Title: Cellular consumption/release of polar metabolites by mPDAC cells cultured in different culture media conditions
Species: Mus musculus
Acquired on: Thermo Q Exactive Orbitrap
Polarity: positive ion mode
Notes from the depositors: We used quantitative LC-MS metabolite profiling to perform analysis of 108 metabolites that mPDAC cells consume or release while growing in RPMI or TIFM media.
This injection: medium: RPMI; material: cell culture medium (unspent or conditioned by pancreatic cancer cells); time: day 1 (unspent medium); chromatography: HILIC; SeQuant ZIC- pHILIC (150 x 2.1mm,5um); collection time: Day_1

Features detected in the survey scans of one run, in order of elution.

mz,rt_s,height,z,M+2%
158.174,747,1.0e5,-,-
405.200,747,4.7e4,-,-
377.146,749,4.0e5,-,-
287.137,749,3.0e5,-,-
655.209,749,9.4e4,-,-
317.117,749,7.6e4,-,-
225.124,749,6.6e4,-,-
164.129,750,2.0e5,-,-
249.156,750,1.3e5,-,-
269.127,750,4.3e4,-,-
261.122,752,4.4e5,-,-
272.118,752,1.4e5,-,-
316.189,752,6.5e4,-,-
104.067,752,5.7e4,-,-
360.324,752,4.5e4,-,-
322.911,755,6.3e4,-,-
400.888,756,8.1e4,-,-
104.068,756,5.6e4,-,-
138.059,758,1.2e5,-,-
212.106,758,6.9e4,-,-
136.043,760,4.2e5,-,-
318.125,760,5.8e4,-,-
262.898,760,5.0e4,-,-
243.135,760,4.0e4,-,-
342.203,761,5.5e4,-,-
198.190,762,4.6e5,-,-
189.160,762,9.6e4,-,-
205.948,762,6.2e4,-,-
382.838,762,5.3e4,-,-
284.871,762,4.9e4,-,-
142.939,763,2.5e5,-,-
262.889,763,2.2e5,-,-
303.915,763,4.5e4,-,-
257.933,764,1.4e5,-,-
252.978,764,8.1e4,-,-
212.085,764,7.0e4,-,-
224.992,764,4.3e4,-,-
137.984,766,6.4e4,-,-
183.966,767,1.9e5,-,-
318.893,767,4.5e4,-,-
221.037,768,3.4e5,-,-
164.921,769,2.1e5,-,-
215.017,769,1.1e5,-,-
236.056,769,9.7e4,-,-
138.108,773,1.6e5,-,-
142.123,773,4.6e4,-,-
136.062,773,4.5e4,-,-
133.083,774,1.4e5,-,-
138.098,774,1.1e5,-,-
159.557,774,7.9e4,-,-
228.124,774,7.0e4,-,-
212.067,774,4.1e4,-,-
138.067,774,4.0e4,-,-
220.134,775,1.2e5,-,-
133.110,775,9.7e4,-,-
210.113,775,8.6e4,-,-
138.128,775,7.9e4,-,-
190.050,775,6.1e4,-,-
146.093,775,6.1e4,-,-
138.102,775,6.0e4,-,-
238.119,775,5.4e4,-,-
82.048,775,4.3e4,-,-
227.140,775,4.1e4,-,-
246.243,777,9.9e4,-,-
133.080,777,6.5e4,-,-
216.092,777,5.2e4,-,-
261.953,777,5.1e4,-,-
214.181,777,4.9e4,-,-
181.140,777,4.9e4,-,-
97.992,777,4.7e4,-,-
138.055,777,4.5e4,-,-
294.446,777,4.2e4,-,-
159.555,778,8.6e4,-,-
211.075,778,8.4e4,-,-
318.301,778,5.8e4,-,-
440.386,778,5.8e4,-,-
156.139,778,5.4e4,-,-
151.087,778,5.1e4,-,-
103.956,778,4.5e4,-,-
159.498,778,4.4e4,-,-
387.311,778,4.4e4,-,-
128.350,779,6.6e4,-,-
217.054,779,6.1e4,-,-
335.081,779,5.8e4,-,-
553.914,779,5.2e4,-,-
183.113,779,4.6e4,-,-
242.908,779,4.5e4,-,-
419.316,779,4.3e4,-,-
70.065,780,4.0e5,-,-
182.078,780,1.2e5,-,-
136.108,780,8.6e4,-,-
234.186,780,7.8e4,-,-
424.092,780,7.4e4,-,-
662.506,780,5.4e4,-,-
128.082,780,4.6e4,-,-
114.092,780,4.6e4,-,-
149.060,780,4.6e4,-,-
228.233,780,4.4e4,-,-
141.066,780,4.2e4,-,-
119.040,780,4.2e4,-,-
